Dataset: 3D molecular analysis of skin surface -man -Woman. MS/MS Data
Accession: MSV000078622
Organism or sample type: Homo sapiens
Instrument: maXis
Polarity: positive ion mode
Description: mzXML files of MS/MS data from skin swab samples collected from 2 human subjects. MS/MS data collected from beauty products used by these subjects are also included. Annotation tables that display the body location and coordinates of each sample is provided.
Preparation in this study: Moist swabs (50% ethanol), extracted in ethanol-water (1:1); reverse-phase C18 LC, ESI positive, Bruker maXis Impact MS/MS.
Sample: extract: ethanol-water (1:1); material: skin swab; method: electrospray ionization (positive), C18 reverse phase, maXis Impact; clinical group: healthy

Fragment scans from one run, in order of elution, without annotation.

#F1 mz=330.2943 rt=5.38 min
294.2849/100% 292.0774/48% 250.9608/40% 176.9985/36% 164.1134/31% 147.0038/29% 192.9440/29% 214.9094/29% 228.2279/29% 267.1622/29%.

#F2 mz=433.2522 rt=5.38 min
433.2583/100% 431.2408/51% 145.1036/29% 266.1092/27% 428.1285/24% 346.2093/23% 289.1425/22% 318.9167/19% 415.2705/19% 430.2850/19%.

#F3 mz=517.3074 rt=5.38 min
517.3069/100% 515.2626/70% 514.5899/49% 261.1051/46% 313.1529/45% 349.1624/44% 472.2931/44% 456.1609/43% 350.7123/42% 124.0552/40%.

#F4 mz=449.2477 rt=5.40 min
449.2520/100% 447.2680/57% 447.2312/44% 165.0353/43% 435.2913/38% 155.0951/37% 329.7993/37% 269.1374/36% 312.9841/36% 444.4958/35%.

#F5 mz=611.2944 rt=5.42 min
608.3715/100% 495.2833/92% 421.2255/88% 586.1267/88% 149.1010/74% 329.2173/74% 327.2377/68% 189.1066/64% 301.1817/64% 319.2153/64%.

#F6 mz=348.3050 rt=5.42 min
348.3072/100% 331.3085/45% 330.2990/42% 239.1284/32% 340.1808/32% 179.1098/30% 297.2260/29% 232.2748/28% 341.1469/28% 313.2955/27%.

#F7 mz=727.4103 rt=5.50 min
225.0096/100% 725.3956/96% 185.0691/94% 661.2825/90% 712.3973/90% 310.2079/89% 383.0473/89% 676.7314/89% 268.2624/87% 405.1960/87%.

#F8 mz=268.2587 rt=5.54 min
251.1962/100% 211.1182/96% 235.1620/93% 128.9528/85% 250.2556/80% 238.2487/74% 247.8831/74% 268.2603/72% 132.9935/67% 137.0919/67%.

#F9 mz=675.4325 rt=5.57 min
337.1012/100% 365.1354/93% 366.1474/88% 438.1909/88% 673.3863/80% 127.1196/77% 380.2633/75% 428.1567/73% 571.6309/72% 658.3839/72%.

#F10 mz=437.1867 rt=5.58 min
437.1924/100% 435.2265/5% 197.0435/5% 335.1740/5% 267.7709/4% 297.0545/4% 123.0818/4% 161.0933/4% 214.8628/4% 435.2680/4%.

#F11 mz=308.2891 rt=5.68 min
245.1892/100% 288.2729/89% 291.2793/88% 276.2755/82% 279.3008/79% 107.0839/77% 210.1563/77% 306.2767/77% 290.2396/75% 183.0762/74%.

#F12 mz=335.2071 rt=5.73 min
333.1794/100% 222.2030/94% 333.2097/83% 320.0154/77% 316.1392/75% 258.1592/69% 163.9679/66% 317.3223/63% 187.1054/62% 220.1518/62%.

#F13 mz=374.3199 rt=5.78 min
374.3237/100% 372.1874/27% 255.2322/27% 135.1183/26% 301.0951/25% 161.8569/24% 256.2346/24% 352.1635/22% 345.7018/22% 213.0837/21%.

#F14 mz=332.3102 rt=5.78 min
309.0909/100% 149.9942/84% 296.2982/77% 125.1014/75% 262.9205/69% 260.7594/68% 315.3138/66% 160.9972/63% 233.0427/63% 264.9641/56%.

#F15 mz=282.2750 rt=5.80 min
282.2779/100% 211.2052/16% 244.9964/15% 135.1137/14% 164.1210/14% 254.2918/13% 245.2394/12% 97.1101/12% 252.2583/12% 212.2362/12%.

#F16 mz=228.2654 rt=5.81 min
228.2663/100% 151.0344/20% 123.0817/16% 110.0266/14% 205.0663/14% 191.1043/14% 151.1494/12% 214.8451/12% 105.0364/11% 212.1145/11%.

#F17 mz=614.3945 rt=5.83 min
300.2895/100% 282.2780/86% 337.1027/34% 301.2888/25% 457.6674/25% 595.4058/25% 612.2887/24% 105.0345/24% 599.3386/23% 182.1622/20%.

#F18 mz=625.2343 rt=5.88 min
337.1053/100% 311.1253/61% 338.1069/22% 623.3102/21% 313.1134/19% 555.8621/18% 421.2130/17% 616.3032/17% 298.1633/16% 415.2338/16%.

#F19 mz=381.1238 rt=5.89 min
343.1381/100% 305.1075/67% 379.2565/64% 337.7325/60% 349.2038/60% 299.1674/58% 331.2169/58% 261.2287/55% 243.2143/51% 342.1397/49%.

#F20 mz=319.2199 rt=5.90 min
317.1711/100% 317.3198/82% 317.3684/70% 282.2825/66% 167.8492/63% 298.9815/63% 178.0670/62% 218.1423/56% 151.1101/55% 317.2157/52%.

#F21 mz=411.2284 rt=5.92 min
311.1697/100% 409.2043/98% 363.1887/84% 245.0838/83% 266.8825/81% 215.1342/79% 394.7323/79% 270.2028/76% 163.0723/71% 149.0573/69%.

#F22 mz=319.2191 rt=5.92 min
301.2336/100% 300.1809/98% 302.2107/98% 261.1873/96% 167.9294/94% 284.2829/92% 299.1435/90% 298.8582/87% 299.1562/81% 106.1183/75%.

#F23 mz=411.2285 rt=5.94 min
411.2342/100% 409.2635/15% 141.9561/14% 271.2211/13% 231.1417/12% 335.2722/12% 370.1783/11% 401.1402/11% 376.6783/11% 404.0555/10%.

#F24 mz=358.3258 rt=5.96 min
322.3107/100% 323.3120/51% 358.3300/26% 292.2930/25% 305.2872/23% 340.3190/22% 324.3256/15% 317.1465/14% 356.7803/12% 348.6541/12%.

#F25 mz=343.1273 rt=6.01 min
282.2797/100% 341.2553/71% 255.2324/55% 163.0722/48% 273.1423/46% 113.0938/45% 103.0551/44% 305.2195/44% 135.1185/40% 232.1476/38%.

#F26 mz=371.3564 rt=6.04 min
282.2770/100% 371.3605/41% 269.2498/17% 369.3040/13% 329.0764/12% 183.2030/11% 132.0977/10% 329.7302/10% 219.0637/10% 255.2480/10%.

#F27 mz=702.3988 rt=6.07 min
700.4020/100% 699.4139/63% 319.1193/44% 608.0110/42% 700.3495/39% 681.3553/39% 671.6422/37% 102.0834/36% 405.2007/36% 569.2596/36%.

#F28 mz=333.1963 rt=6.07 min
219.1050/100% 288.1551/82% 150.0625/69% 111.0290/68% 317.2023/64% 196.8925/61% 271.0901/61% 331.2102/61% 272.8823/60% 135.0536/56%.

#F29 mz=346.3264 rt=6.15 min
328.3196/100% 311.3108/70% 310.3100/61% 255.1272/26% 300.2014/26% 279.1581/25% 194.1958/25% 247.1350/25% 343.4077/25% 340.1586/24%.

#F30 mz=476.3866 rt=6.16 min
476.3933/100% 283.2639/33% 284.2625/18% 466.2050/15% 127.1108/13% 408.8947/12% 203.1412/12% 457.2070/12% 189.0900/11% 385.0916/11%.

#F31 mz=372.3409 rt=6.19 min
336.3250/100% 354.3383/33% 270.2801/15% 370.3282/14% 233.1127/13% 189.1065/12% 271.1227/11% 307.3124/11% 326.3102/11% 352.9670/11%.

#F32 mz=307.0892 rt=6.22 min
307.0903/100% 263.2048/52% 291.1935/52% 163.0744/43% 193.1198/32% 179.1046/32% 164.0778/31% 261.1841/31% 105.0365/29% 165.0957/29%.

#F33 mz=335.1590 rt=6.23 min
183.8098/100% 253.2122/94% 225.8318/92% 197.1412/87% 288.0302/87% 293.2046/87% 313.7132/85% 313.7978/81% 319.2758/79% 333.1582/79%.

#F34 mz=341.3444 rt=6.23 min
205.1548/100% 168.0532/86% 153.0174/82% 119.0849/79% 339.2446/75% 163.0697/71% 221.1899/71% 296.2974/68% 308.3043/64% 258.1500/61%.

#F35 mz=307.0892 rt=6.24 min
307.0908/100% 163.0753/43% 105.0325/36% 86.0968/29% 265.1810/28% 226.0857/27% 181.1210/24% 229.1576/24% 168.1100/23% 305.1553/22%.

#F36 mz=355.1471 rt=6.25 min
355.1524/100% 313.1834/36% 331.1900/25% 314.1837/24% 332.1941/23% 353.2645/21% 212.1548/20% 242.0888/18% 279.1945/17% 297.1261/17%.

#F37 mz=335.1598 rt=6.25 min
253.2129/100% 217.1382/34% 185.0853/33% 187.0183/33% 333.1759/33% 254.2090/30% 265.1032/29% 180.9469/28% 225.1530/26% 252.0968/26%.

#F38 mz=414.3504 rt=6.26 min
295.2663/100% 412.3262/76% 220.1991/52% 195.0422/51% 271.0930/51% 335.2827/48% 357.1333/48% 368.1435/47% 409.8971/47% 284.0610/46%.

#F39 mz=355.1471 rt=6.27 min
313.1817/100% 331.1926/89% 332.1932/42% 353.2273/38% 189.0900/30% 293.1565/27% 314.1736/26% 141.0043/26% 276.7457/25% 321.2346/25%.

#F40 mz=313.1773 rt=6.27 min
105.0343/100% 311.3147/80% 241.1331/59% 241.0743/54% 199.0431/47% 133.1013/46% 138.8454/46% 149.0578/44% 293.2212/43% 311.2431/41%.

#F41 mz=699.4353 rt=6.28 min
699.4360/100% 697.4277/52% 691.4243/30% 541.3687/29% 438.3564/28% 566.2998/28% 604.3696/26% 227.1975/26% 599.3625/26% 323.2031/25%.

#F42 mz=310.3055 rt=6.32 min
308.3379/100% 129.0865/88% 171.1013/82% 285.1494/80% 171.0102/70% 275.1228/70% 280.2999/68% 175.1025/66% 231.2115/62% 219.0256/59%.

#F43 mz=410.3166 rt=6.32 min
133.0948/100% 371.1506/87% 342.1625/85% 315.1851/75% 237.8776/74% 325.0489/72% 145.1013/70% 350.9362/70% 351.1151/70% 271.0804/69%.

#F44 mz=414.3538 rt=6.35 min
414.3583/100% 295.2649/46% 121.1012/27% 296.2622/22% 237.2269/18% 281.2670/17% 99.0416/15% 297.2600/15% 125.0635/15% 205.0890/14%.

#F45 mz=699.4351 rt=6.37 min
699.4341/100% 357.1453/81% 365.1328/41% 695.3900/32% 421.2744/31% 696.4197/27% 402.3570/24% 373.2405/20% 111.0772/20% 212.1406/18%.

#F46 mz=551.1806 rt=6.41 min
149.0586/100% 193.0880/69% 105.0307/48% 549.3280/40% 318.2095/34% 548.3328/30% 164.1490/29% 150.0624/27% 548.9668/26% 495.0793/25%.

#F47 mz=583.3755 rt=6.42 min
581.3616/100% 580.3104/33% 230.1109/32% 367.1706/31% 301.1400/30% 311.2256/30% 271.1620/30% 554.1974/30% 564.3927/30% 482.3023/29%.

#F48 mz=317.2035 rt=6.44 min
317.2074/100% 150.0748/26% 282.1593/18% 132.0589/17% 135.0444/17% 179.1685/15% 239.2408/15% 255.2133/15% 315.1992/14% 149.0598/14%.

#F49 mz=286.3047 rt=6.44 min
225.2071/100% 179.8806/89% 183.1816/81% 267.1752/73% 271.2251/70% 281.6914/67% 171.0960/66% 156.0781/61% 254.8287/58% 177.0515/53%.

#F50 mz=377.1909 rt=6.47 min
297.2376/100% 375.3337/28% 298.2410/26% 284.2798/20% 365.2098/19% 349.6699/17% 277.3128/15% 375.2625/15% 299.2543/15% 285.2707/14%.

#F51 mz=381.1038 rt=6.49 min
381.1085/100% 245.0746/29% 210.1915/29% 283.2103/27% 119.0916/26% 105.0345/22% 165.9674/22% 339.1541/22% 261.1007/21% 104.1105/19%.

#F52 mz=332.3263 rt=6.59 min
332.3303/100% 240.2686/17% 91.0681/9% 189.1285/9% 161.8647/8% 330.3450/7% 165.0863/7% 224.8816/7% 293.1686/7% 91.0547/6%.

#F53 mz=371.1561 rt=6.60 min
283.2537/100% 163.0698/47% 317.7983/45% 131.0773/44% 199.0490/44% 121.0960/43% 301.7521/43% 328.2091/42% 348.2122/42% 189.1012/39%.

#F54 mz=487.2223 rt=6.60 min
383.1547/100% 258.9901/59% 95.0850/46% 401.1672/45% 381.0524/43% 366.1740/43% 439.6582/43% 471.4114/41% 298.8859/39% 437.1969/39%.

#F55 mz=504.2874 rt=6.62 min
460.1700/100% 168.0094/86% 458.1655/81% 345.0698/73% 502.2043/73% 102.1056/70% 311.2581/68% 370.8529/65% 312.2978/64% 274.1102/62%.

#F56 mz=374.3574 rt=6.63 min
372.3363/100% 356.3538/83% 372.1770/55% 198.1850/45% 357.3651/45% 356.3859/43% 123.1348/40% 183.1763/40% 371.1596/39% 242.2039/37%.

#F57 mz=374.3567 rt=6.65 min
374.3613/100% 372.1644/37% 372.3462/17% 356.3529/15% 316.6602/12% 149.1472/9% 283.2584/9% 265.0421/9% 313.3150/9% 348.1823/9%.

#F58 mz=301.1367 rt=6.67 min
301.1398/100% 279.1482/7% 245.0818/7% 171.1063/6% 211.7523/5% 285.2366/5% 233.0823/5% 156.8373/5% 221.2609/5% 258.1851/4%.

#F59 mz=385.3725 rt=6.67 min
385.3780/100% 324.3255/67% 283.2621/20% 325.3281/18% 383.2893/11% 265.0452/9% 327.9689/8% 360.1529/8% 383.2357/8% 324.0948/7%.

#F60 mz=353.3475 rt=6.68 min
353.3492/100% 211.0983/22% 309.3275/22% 98.0834/20% 295.1638/19% 211.1763/19% 197.1691/17% 283.2501/17% 97.0493/16% 278.1382/16%.

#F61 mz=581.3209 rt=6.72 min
579.3257/100% 579.3757/73% 191.1067/65% 510.5783/59% 241.0987/56% 324.0154/56% 481.6855/56% 564.9783/56% 558.6568/54% 471.1853/52%.

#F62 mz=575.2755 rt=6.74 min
151.0346/100% 573.3196/79% 495.3858/67% 525.6465/67% 142.9418/63% 455.3221/62% 573.1978/62% 125.0635/57% 526.3403/57% 439.1734/56%.

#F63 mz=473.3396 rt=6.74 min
473.3416/100% 471.3484/29% 303.9232/28% 394.1428/26% 326.1761/25% 471.3007/24% 267.1944/21% 369.4470/20% 229.0703/19% 407.1898/19%.

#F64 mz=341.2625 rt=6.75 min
341.2664/100% 163.0762/50% 329.1773/17% 339.0764/17% 301.1491/14% 339.1186/13% 105.0261/13% 326.3394/13% 305.2606/13% 339.1626/13%.

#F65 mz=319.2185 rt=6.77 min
172.7898/100% 268.2368/82% 256.3145/81% 279.1649/81% 258.1756/79% 278.7793/77% 235.0922/65% 309.9350/58% 286.3470/48% 188.0543/34%.

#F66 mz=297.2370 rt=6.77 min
183.1382/100% 169.1593/45% 109.1058/31% 252.2372/29% 159.1088/29% 195.1481/28% 262.2208/28% 201.1929/28% 280.2486/26% 141.0233/26%.

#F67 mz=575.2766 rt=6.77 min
575.2841/100% 495.3887/36% 133.0901/22% 573.4388/21% 173.0960/16% 443.3338/16% 573.3871/16% 193.1265/15% 474.2978/15% 189.1394/14%.

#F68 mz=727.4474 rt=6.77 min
727.4579/100% 133.0993/19% 199.1163/13% 725.4068/12% 164.1185/12% 429.1422/11% 618.2569/11% 125.0971/11% 379.1663/11% 725.4291/11%.

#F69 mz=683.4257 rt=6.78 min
683.4354/100% 598.3324/12% 619.2935/12% 597.2997/11% 681.4398/11% 681.3534/10% 666.8794/10% 681.1562/9% 483.3173/9% 651.9047/9%.

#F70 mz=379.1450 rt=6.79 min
377.2710/100% 376.8134/74% 350.7457/69% 261.0424/68% 289.8062/64% 358.7152/56% 168.9057/55% 283.0458/54% 144.9333/52% 243.0532/45%.

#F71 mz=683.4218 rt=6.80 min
681.4334/100% 597.3400/75% 189.1141/67% 649.4118/66% 257.1276/63% 112.0526/61% 227.1161/60% 347.1695/60% 365.1294/57% 293.2077/55%.

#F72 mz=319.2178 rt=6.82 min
127.1512/100% 317.6773/86% 105.0670/78% 236.2776/73% 277.1797/63% 302.1876/60% 167.8236/56% 317.2375/56%.

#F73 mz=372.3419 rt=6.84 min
372.3474/100% 370.3837/41% 311.2931/13% 153.0197/9% 109.1016/8% 303.2263/8% 291.1425/7% 356.1149/7% 364.1790/7% 106.0916/7%.

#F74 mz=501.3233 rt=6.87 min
468.2979/100% 501.3270/100% 498.3141/63% 498.3022/54% 468.7970/52% 499.2967/43% 373.2173/31% 311.2943/30% 417.2394/30% 188.1033/29%.

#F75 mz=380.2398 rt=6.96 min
380.2452/100% 359.2363/12% 276.1573/11% 377.7382/11% 314.2886/11% 296.1843/10% 349.6849/10% 245.0561/9% 378.2204/8% 229.1403/8%.

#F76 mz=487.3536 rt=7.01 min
487.3599/100% 485.3317/6% 471.3304/5% 485.2932/5% 453.7699/5% 443.2282/4% 465.1381/4% 166.0849/4% 465.2453/4% 440.2582/4%.

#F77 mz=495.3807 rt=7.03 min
177.1125/100% 133.0854/99% 495.3869/91% 327.1982/86% 257.2498/73% 221.1465/52% 213.2282/46% 493.3368/46% 169.1920/41% 302.2762/39%.

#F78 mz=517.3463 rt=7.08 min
221.1160/100% 515.3668/89% 383.2018/66% 480.3727/61% 128.9531/60% 386.6714/60% 489.6916/60% 274.0903/59% 511.1328/58% 147.1173/55%.

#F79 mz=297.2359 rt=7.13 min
275.2714/100% 125.1372/79% 149.1279/73% 193.1654/73% 217.1944/71% 245.2194/70% 284.3267/68% 159.1240/59% 282.2865/59% 110.1124/56%.

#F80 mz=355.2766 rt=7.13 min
353.1755/100% 331.2961/44% 293.1501/39% 311.0645/37% 276.2166/37% 113.0811/36% 148.0119/36% 233.0826/36% 351.0145/36% 113.8401/34%.

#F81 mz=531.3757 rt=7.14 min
469.3414/100% 407.3430/94% 277.0076/91% 529.2903/77% 141.0872/75% 271.1557/74% 427.1778/74% 119.0871/72% 156.1253/72% 513.3942/71%.

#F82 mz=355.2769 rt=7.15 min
355.2803/100% 353.1765/12% 159.0837/8% 267.7546/8% 271.2278/8% 253.2393/7% 136.1221/6% 288.9226/6% 164.8077/6% 341.1287/6%.

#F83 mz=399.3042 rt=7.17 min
399.3067/100% 311.2967/19% 312.3000/7% 185.0803/4% 230.0840/4% 281.1539/4% 157.0070/4% 326.2377/4% 350.6901/4% 157.0893/4%.

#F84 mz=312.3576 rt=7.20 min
278.8957/100% 149.0670/98% 295.8346/70% 302.9737/70% 285.1964/69% 280.9870/65% 205.8539/61% 210.1307/61% 274.1892/59% 248.1657/57%.

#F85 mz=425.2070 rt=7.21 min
385.1790/100% 365.1961/62% 423.2967/46% 175.0602/45% 422.3782/41% 347.8406/38% 385.0292/38% 419.1855/37% 386.1774/37% 218.9871/34%.

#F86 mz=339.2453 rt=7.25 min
337.1082/100% 225.0576/19% 244.9122/18% 268.1323/18% 185.0232/18% 282.3228/18% 106.0711/17% 180.9095/16% 105.0711/14% 321.9912/14%.

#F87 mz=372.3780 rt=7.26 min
372.3813/100% 354.3700/24% 247.9995/15% 311.2936/14% 350.7347/14% 355.4283/12% 264.2714/12% 305.3271/12% 247.0913/11% 254.2031/11%.

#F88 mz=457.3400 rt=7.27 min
457.3462/100% 299.1920/18% 263.0982/17% 142.9419/16% 329.1741/16% 129.0548/15% 416.1699/15% 455.3274/15% 207.1666/14% 423.3565/14%.

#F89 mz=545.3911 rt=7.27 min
543.3566/100% 419.2467/75% 523.9738/60% 143.0966/58% 415.1367/51% 519.9813/51% 313.3819/49% 512.3259/46% 237.2241/44% 259.1680/43%.

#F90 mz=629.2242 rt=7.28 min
310.1841/100% 606.6626/98% 311.3068/95% 193.0824/88% 277.2132/88% 151.1154/81% 552.2415/79% 143.0968/77% 258.1815/77% 269.1407/75%.

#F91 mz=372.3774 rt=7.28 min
372.3796/100% 354.3699/90% 370.2948/52% 341.1906/25% 219.9545/24% 370.3971/24% 364.6926/24% 255.2293/23% 293.2797/22% 330.1862/21%.

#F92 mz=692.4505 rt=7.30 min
677.3924/100% 307.2605/88% 335.2507/87% 263.2373/85% 638.3070/83% 579.2666/82% 689.4086/82% 492.2145/78% 685.3918/77% 311.2471/75%.

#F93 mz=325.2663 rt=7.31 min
307.2602/100% 178.9764/30% 95.0906/26% 307.1307/26% 315.6935/25% 283.2598/24% 261.8434/24% 304.2667/24% 127.1106/23% 308.3003/22%.

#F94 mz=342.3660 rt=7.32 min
324.3664/100% 105.0330/60% 171.0072/29% 301.1708/26% 311.3025/24% 163.0783/23% 325.3535/22% 340.2757/21% 314.1605/16% 284.9673/15%.

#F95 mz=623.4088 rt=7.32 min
620.4310/100% 621.4374/67% 155.1418/31% 621.0254/30% 621.3490/29% 621.4002/29% 437.2732/28% 491.2070/27% 253.2072/26% 325.2691/25%.

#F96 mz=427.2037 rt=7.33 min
427.2089/100% 311.2985/31% 425.2874/12% 340.1951/9% 255.1874/9% 184.2037/9% 121.1023/9% 338.8895/9% 111.0792/8% 97.0982/8%.

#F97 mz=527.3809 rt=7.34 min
513.3439/100% 108.0873/91% 525.3474/91% 215.1660/86% 118.0640/82% 312.3430/82% 352.0625/80% 121.1001/77% 452.3299/73% 491.3572/73%.

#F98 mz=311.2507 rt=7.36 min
311.2551/100% 135.1231/30% 267.1590/29% 239.2024/28% 220.2142/26% 290.9697/26% 309.1338/26% 153.1271/24% 297.2330/24% 139.1036/23%.

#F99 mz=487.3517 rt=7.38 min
190.0765/100% 189.1283/94% 485.2790/87% 473.1797/85% 177.1096/79% 217.0708/79% 421.2047/79% 247.0347/77% 428.1954/77% 457.2323/77%.

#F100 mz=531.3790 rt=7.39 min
531.3854/100% 528.3469/19% 521.7068/10% 267.1619/10% 165.0631/9% 301.9522/9% 212.0593/9% 381.7320/9% 133.0992/8% 220.1194/8%.

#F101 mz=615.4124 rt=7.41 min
615.4084/100% 311.2927/35% 613.5607/35% 591.8160/32% 570.1282/30% 413.2081/26% 613.4125/26% 477.1789/25% 613.0164/25% 99.0436/24%.

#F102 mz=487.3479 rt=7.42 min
485.1159/100% 78.0009/94% 403.1733/92% 201.1630/80% 193.1179/78% 295.1909/78% 109.0994/75% 216.9798/75% 151.1126/74% 186.0669/72%.

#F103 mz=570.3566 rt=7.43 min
567.8878/100% 568.3710/90% 347.6622/67% 471.2291/57% 559.3802/55% 312.2692/54% 321.1310/53% 311.2890/51% 243.1179/49% 189.1653/47%.

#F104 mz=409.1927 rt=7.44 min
392.4427/100% 387.2152/98% 229.0523/96% 407.2622/88% 407.2100/82% 213.1621/76% 265.1552/76% 140.9216/73% 141.1650/73% 390.9487/71%.

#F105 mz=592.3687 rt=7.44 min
590.4046/100% 582.1481/80% 311.2607/68% 337.1023/64% 589.9263/58% 563.7639/56% 275.2148/55% 365.2661/50% 497.2338/50% 508.7771/50%.

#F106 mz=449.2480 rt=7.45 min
369.2940/100% 370.3045/34% 403.2355/15% 146.1073/14% 328.9391/14% 240.1913/12% 310.9798/12% 383.2969/12% 353.1838/11% 353.2699/11%.

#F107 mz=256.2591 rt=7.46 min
174.9706/100% 171.1219/98% 196.0025/97% 241.1569/90% 193.9487/83% 120.9875/79% 175.1497/74% 125.0992/64% 186.0806/64% 95.0868/57%.

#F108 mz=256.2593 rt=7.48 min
227.1436/100% 177.1600/94% 189.1284/87%.

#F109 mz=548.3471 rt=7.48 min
548.3545/100% 545.3660/42% 546.3547/41% 545.8648/36% 545.3569/36% 545.3445/34% 545.4053/34% 454.2540/32% 546.3396/31% 546.6656/29%.

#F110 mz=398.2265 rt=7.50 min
398.2315/100% 396.3699/32% 267.0775/25% 240.1091/17% 395.3749/13% 100.8824/12% 255.2091/12% 355.2217/12% 199.1617/12% 266.0815/11%.

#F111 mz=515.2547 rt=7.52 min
515.2596/100% 175.0997/11% 229.1579/10% 513.2723/10% 482.8285/10% 349.2638/10% 461.2976/9% 164.0497/9% 450.1783/9% 500.3547/9%.

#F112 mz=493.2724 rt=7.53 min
413.3233/100% 460.2986/53% 414.3244/36% 460.7970/34% 491.3403/27% 491.3259/26% 415.3265/21% 461.3019/19% 409.1585/18% 469.2823/17%.

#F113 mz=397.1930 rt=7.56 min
395.3663/100% 397.1956/41% 395.2690/22% 352.7614/22% 115.0067/21% 142.9419/20% 394.7597/20% 122.1186/19% 395.2371/19% 394.2656/19%.

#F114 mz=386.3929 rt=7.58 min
386.3967/100% 368.3869/32% 369.3888/17% 338.3755/15% 321.1420/8% 366.3627/8% 148.8726/7% 334.2125/7% 324.3601/7% 350.3809/7%.

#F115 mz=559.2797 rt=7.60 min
559.2858/100% 447.2821/25% 283.1733/25% 557.0928/21% 239.1532/18% 265.1783/17% 534.3256/17% 533.6311/17% 144.9311/15% 142.9372/15%.

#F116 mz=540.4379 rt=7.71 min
540.4443/100% 523.4191/99% 133.0848/49% 415.2986/34% 245.1390/33% 131.0726/32% 320.7318/32% 477.3279/32% 336.9359/31% 211.1300/29%.

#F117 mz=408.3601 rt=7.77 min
392.3466/100% 391.3372/82% 157.0071/45% 370.3628/42% 93.0523/37% 197.1247/35% 348.3091/32% 341.7911/30% 379.0273/30% 157.8662/29%.

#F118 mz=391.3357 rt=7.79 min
195.1198/100% 177.1178/87% 186.1189/82% 330.3019/77% 251.9931/72% 156.0981/71% 181.0330/69% 285.2941/56% 241.2602/52% 277.2094/52%.
